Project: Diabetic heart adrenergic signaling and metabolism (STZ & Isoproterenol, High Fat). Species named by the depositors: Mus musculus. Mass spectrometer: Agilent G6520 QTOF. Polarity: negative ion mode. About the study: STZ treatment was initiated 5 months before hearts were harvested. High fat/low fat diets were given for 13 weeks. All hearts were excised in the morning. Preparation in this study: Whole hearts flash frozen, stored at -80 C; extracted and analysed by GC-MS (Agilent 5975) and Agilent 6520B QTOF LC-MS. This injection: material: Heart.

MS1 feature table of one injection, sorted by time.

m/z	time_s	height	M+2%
462.273	1657	1.0e3	-
466.128	1657	8.4e2	-
588.960	1657	7.2e2	-
503.278	1658	1.3e3	-
326.188	1658	1.2e3	-
389.310	1658	1.2e3	-
261.130	1658	7.7e2	-
519.118	1659	1.6e3	-
249.039	1659	9.9e2	-
302.930	1659	7.2e2	-
350.863	1660	1.1e3	-
466.132	1660	8.3e2	-
330.981	1661	1.1e3	-
635.348	1661	1.1e3	-
450.305	1661	7.2e2	-
476.319	1661	7.2e2	-
531.295	1661	6.9e2	-
503.285	1662	9.6e2	-
515.280	1662	8.1e2	-
494.967	1662	7.7e2	-
418.249	1662	7.0e2	-
449.293	1664	1.2e3	-
390.255	1664	8.8e2	-
513.293	1664	7.8e2	-
321.207	1664	7.1e2	-
433.149	1664	6.8e2	-
176.902	1665	1.5e3	-
381.232	1665	1.2e3	-
330.978	1665	1.1e3	-
268.904	1665	9.6e2	-
425.260	1665	7.9e2	-
276.937	1665	6.9e2	-
193.059	1666	1.1e3	-
518.153	1666	8.5e2	-
273.886	1667	1.1e3	-
603.963	1667	9.8e2	-
249.042	1667	9.0e2	-
275.109	1668	1.4e3	-
367.248	1668	1.4e3	-
660.203	1668	1.3e3	-
517.281	1669	7.9e2	-
209.070	1669	7.6e2	-
617.351	1669	7.6e2	-
418.241	1669	6.9e2	-
445.240	1670	8.0e2	-
293.893	1670	7.1e2	-
289.913	1670	6.9e2	-
661.201	1671	8.9e2	-
635.356	1672	9.5e2	-
274.884	1673	1.3e3	-
435.283	1673	9.7e2	-
327.028	1673	9.1e2	-
318.150	1673	8.5e2	-
197.958	1673	7.0e2	-
177.042	1674	1.1e3	-
120.039	1674	1.1e3	-
311.910	1674	7.6e2	-
156.948	1675	1.2e3	-
719.172	1676	7.1e2	-
259.923	1677	1.5e3	-
366.888	1677	7.6e2	-
577.142	1678	1.0e3	-
395.249	1678	9.9e2	-
513.296	1678	7.5e2	-
276.931	1678	7.2e2	-
287.914	1679	1.5e3	-
159.847	1679	9.9e2	-
515.283	1679	8.2e2	-
462.283	1679	7.3e2	-
275.107	1680	1.4e3	-
473.287	1680	1.1e3	-
332.916	1680	8.9e2	-
494.973	1680	7.0e2	-
293.180	1682	1.2e3	-
390.257	1682	9.5e2	-
673.371	1682	8.7e2	-
966.000	1683	8.1e2	-
361.191	1683	7.9e2	-
443.244	1683	7.8e2	-
539.140	1683	7.6e2	-
171.140	1683	6.8e2	-
463.283	1684	9.3e2	-
212.084	1684	7.7e2	-
579.143	1684	7.6e2	-
269.248	1684	6.9e2	-
330.922	1685	1.3e3	-
311.173	1686	1.0e3	-
318.889	1688	8.9e2	-
297.826	1688	7.6e2	-
369.246	1689	1.0e3	-
958.235	1689	8.4e2	-
138.941	1689	8.3e2	-
446.260	1689	7.3e2	-
276.934	1689	7.2e2	-
445.231	1689	1.1e3	-
337.901	1689	9.9e2	-
448.272	1689	8.1e2	-
291.100	1689	7.4e2	-
938.997	1690	9.0e2	-
310.901	1691	1.0e3	-
442.134	1691	1.0e3	-
314.906	1692	1.1e3	-
335.902	1692	1.1e3	-
473.284	1692	8.4e2	-
461.285	1693	1.4e3	-
407.158	1693	8.7e2	-
984.998	1693	7.5e2	-
311.168	1694	7.6e2	-
174.059	1695	1.4e3	-
553.197	1695	1.1e3	-
316.884	1695	8.7e2	-
501.268	1695	7.9e2	-
289.911	1695	7.5e2	-
111.003	1695	7.0e2	-
959.973	1696	1.4e3	-
591.169	1696	8.2e2	-
409.250	1696	7.6e2	-
311.912	1697	7.4e2	-
488.281	1697	7.1e2	-
589.175	1698	8.3e2	-
318.886	1698	6.8e2	-
248.977	1699	1.0e3	-
227.203	1700	1.1e3	-
553.202	1700	1.0e3	-
311.171	1700	9.7e2	-
432.270	1700	8.7e2	-
617.352	1700	8.5e2	-
327.023	1700	8.1e2	-
444.251	1701	7.5e2	-
361.196	1701	7.3e2	-
369.243	1702	1.1e3	-
475.302	1702	7.7e2	-
416.275	1702	7.5e2	-
330.976	1703	9.6e2	-
462.284	1703	8.7e2	-
477.282	1703	7.5e2	-
274.882	1704	1.6e3	-
432.264	1705	1.1e3	-
249.038	1705	9.4e2	-
138.942	1706	8.3e2	-
465.132	1707	1.4e3	-
445.232	1708	1.0e3	-
345.096	1708	7.3e2	-
311.915	1708	6.8e2	-
171.139	1709	8.2e2	-
449.287	1710	1.1e3	-
330.980	1710	9.8e2	-
273.887	1710	8.8e2	-
473.291	1710	8.4e2	-
333.270	1711	1.2e3	-
313.260	1711	7.3e2	-
581.369	1711	7.0e2	-
489.278	1712	9.4e2	-
209.937	1712	8.7e2	-
325.181	1712	7.5e2	-
461.280	1713	1.2e3	-
393.291	1713	8.8e2	-
241.221	1713	7.1e2	-
466.134	1713	7.1e2	-
274.885	1714	1.0e3	-
480.974	1715	8.2e2	-
350.861	1716	9.1e2	-
473.284	1717	9.4e2	-
159.846	1717	9.1e2	-
268.904	1718	8.6e2	-
959.983	1719	1.3e3	-
261.129	1719	8.4e2	-
202.059	1719	7.8e2	-
696.183	1719	7.3e2	-
156.950	1720	9.1e2	-
157.124	1720	7.6e2	-
214.917	1721	1.3e3	-
699.380	1721	7.0e2	-
259.924	1722	1.4e3	-
195.034	1722	7.5e2	-
177.043	1723	1.2e3	-
345.091	1723	8.8e2	-
475.298	1723	7.1e2	-
330.924	1724	1.0e3	-
260.922	1724	9.7e2	-
338.896	1724	7.8e2	-
193.056	1724	6.9e2	-
442.138	1725	1.3e3	-
248.974	1725	1.1e3	-
325.188	1725	1.1e3	-
695.177	1725	1.1e3	-
155.950	1725	8.7e2	-
334.146	1725	7.4e2	-
581.368	1725	7.1e2	-
159.848	1726	7.3e2	-
314.907	1727	1.1e3	-
318.885	1727	1.0e3	-
603.959	1727	8.1e2	-
445.249	1727	7.7e2	-
209.937	1727	6.8e2	-
380.900	1728	6.9e2	-
174.060	1729	1.2e3	-
227.203	1729	1.1e3	-
396.866	1730	1.2e3	-
273.887	1730	8.6e2	-
440.872	1730	8.5e2	-
697.177	1730	8.4e2	-
361.195	1731	7.2e2	-
448.266	1731	6.9e2	-
673.371	1731	6.8e2	-
195.030	1732	8.6e2	-
316.884	1732	7.5e2	-
280.904	1732	7.5e2	-
660.202	1733	1.1e3	-
830.298	1733	7.1e2	-
501.273	1734	8.0e2	-
339.036	1735	6.9e2	-
155.948	1736	1.0e3	-
120.037	1736	7.2e2	-
635.212	1737	1.3e3	-
709.230	1737	8.9e2	-
156.947	1737	8.7e2	-
291.103	1737	7.7e2	-
311.171	1740	7.7e2	-
711.945	1741	7.4e2	-
232.997	1742	1.5e3	-
793.313	1742	1.1e3	-
212.085	1742	7.8e2	-
361.189	1742	7.6e2	-
445.234	1742	7.3e2	-
466.128	1743	6.9e2	-
330.980	1744	1.2e3	-
473.278	1744	8.6e2	-
449.289	1744	7.1e2	-
195.035	1745	7.5e2	-
214.915	1746	1.5e3	-
327.028	1746	8.5e2	-
473.284	1746	8.4e2	-
794.320	1746	7.1e2	-
249.038	1748	1.2e3	-
253.024	1748	9.4e2	-
241.218	1748	7.4e2	-
156.950	1749	8.4e2	-
209.070	1749	7.3e2	-
285.099	1750	1.3e3	-
310.904	1750	8.6e2	-
280.982	1750	8.5e2	-
443.242	1751	7.3e2	-
603.958	1751	6.9e2	-
287.912	1753	9.1e2	-
487.288	1754	9.8e2	-
155.951	1754	7.3e2	-
465.130	1755	1.5e3	-
248.976	1755	1.2e3	-
350.865	1755	6.9e2	-
311.911	1756	8.6e2	-
302.931	1756	8.1e2	-
361.191	1756	7.7e2	-
273.887	1756	7.5e2	-
693.974	1756	6.8e2	-
230.919	1757	8.4e2	-
209.073	1757	7.2e2	-
291.105	1757	6.8e2	-
195.911	1758	1.0e3	-
444.977	1758	7.0e2	-
433.294	1759	1.2e3	-
345.094	1759	8.4e2	-
422.230	1759	8.1e2	-
289.911	1759	6.8e2	-
274.883	1760	1.1e3	-
232.994	1761	1.3e3	-
280.988	1761	9.2e2	-
248.974	1762	1.1e3	-
432.263	1763	8.4e2	-
517.281	1763	7.1e2	-
274.885	1764	9.8e2	-
432.271	1764	9.1e2	-
174.959	1765	9.5e2	-
335.907	1765	7.6e2	-
442.138	1766	1.2e3	-
318.885	1766	9.4e2	-
253.021	1766	8.0e2	-
636.213	1766	7.7e2	-
138.942	1766	7.4e2	-
356.997	1766	7.1e2	-
447.273	1767	1.1e3	-
311.168	1767	8.0e2	-
285.102	1768	1.4e3	-
174.062	1768	1.1e3	-
461.278	1768	8.9e2	-
287.915	1770	9.6e2	-
310.905	1770	7.9e2	-
273.885	1771	1.0e3	-
330.975	1771	8.8e2	-
338.896	1771	7.9e2	-
330.922	1772	1.3e3	-
332.916	1772	7.4e2	-
293.178	1773	8.4e2	-
345.087	1773	8.3e2	-
333.272	1773	6.8e2	-
443.246	1774	6.9e2	-
276.934	1775	9.0e2	-
260.922	1775	8.5e2	-
361.189	1775	7.1e2	-
318.151	1776	8.3e2	-
525.342	1776	7.4e2	-
367.246	1777	1.3e3	-
407.277	1777	8.3e2	-
466.128	1777	8.1e2	-
285.098	1779	1.4e3	-
487.281	1779	9.5e2	-
280.984	1780	7.5e2	-
248.973	1781	9.7e2	-
332.919	1781	7.2e2	-
111.002	1782	8.7e2	-
202.057	1783	7.1e2	-
177.044	1784	1.3e3	-
227.203	1784	1.2e3	-
120.038	1784	9.9e2	-
260.922	1784	9.1e2	-
249.036	1785	9.7e2	-
311.170	1785	8.3e2	-
392.289	1787	1.1e3	-
335.904	1787	9.2e2	-
337.899	1787	8.7e2	-
259.924	1788	1.3e3	-
174.959	1789	1.0e3	-
432.259	1789	7.0e2	-
445.228	1789	6.9e2	-
248.977	1790	1.2e3	-
136.891	1790	1.1e3	-
155.949	1790	8.9e2	-
345.092	1790	7.4e2	-
330.979	1791	9.9e2	-
193.055	1791	7.8e2	-
422.233	1792	1.0e3	-
795.313	1792	9.5e2	-
273.885	1793	8.8e2	-
364.891	1793	6.8e2	-
177.041	1794	1.2e3	-
984.998	1794	8.3e2	-
350.863	1795	7.1e2	-
794.313	1797	1.4e3	-
392.293	1797	1.2e3	-
693.974	1797	7.5e2	-
233.001	1799	1.5e3	-
292.894	1799	1.4e3	-
274.055	1799	9.1e2	-
345.094	1799	7.0e2	-
339.034	1800	7.5e2	-
311.912	1800	7.2e2	-
316.887	1801	1.0e3	-
487.278	1801	8.8e2	-
380.904	1801	7.9e2	-
461.282	1802	7.7e2	-
369.243	1802	6.8e2	-
318.151	1803	9.3e2	-
293.182	1803	8.0e2	-
192.071	1804	8.2e2	-
284.270	1804	8.1e2	-
447.271	1804	7.5e2	-
260.921	1805	1.0e3	-
313.911	1805	7.6e2	-
430.980	1807	1.0e3	-
159.847	1808	9.6e2	-
396.865	1809	9.6e2	-
327.031	1809	8.3e2	-
432.266	1809	8.1e2	-
256.238	1810	1.0e3	-
350.865	1810	7.0e2	-
430.975	1811	9.7e2	-
202.055	1811	8.7e2	-
310.905	1811	8.3e2	-
515.282	1812	7.3e2	-
195.907	1814	1.5e3	-
525.347	1814	9.5e2	-
193.058	1814	7.4e2	-
327.029	1815	9.5e2	-
293.180	1815	7.1e2	-
561.322	1816	9.1e2	-
311.173	1816	7.8e2	-
330.974	1816	7.5e2	-
501.275	1816	6.8e2	-
337.900	1817	8.7e2	-
156.950	1818	8.5e2	-
600.234	1818	6.9e2	-
465.130	1819	1.4e3	-
227.204	1819	9.8e2	-
316.884	1819	9.8e2	-
256.239	1819	9.0e2	-
274.057	1819	7.7e2	-
290.064	1819	7.0e2	-
461.281	1819	6.9e2	-
174.957	1820	1.1e3	-
209.073	1820	7.9e2	-
350.862	1820	7.2e2	-
274.053	1821	8.2e2	-
430.978	1822	9.4e2	-
311.169	1822	7.6e2	-
173.959	1823	1.2e3	-
389.315	1824	8.3e2	-
345.093	1825	8.8e2	-
292.891	1826	1.1e3	-
212.084	1826	8.2e2	-
235.000	1827	7.1e2	-
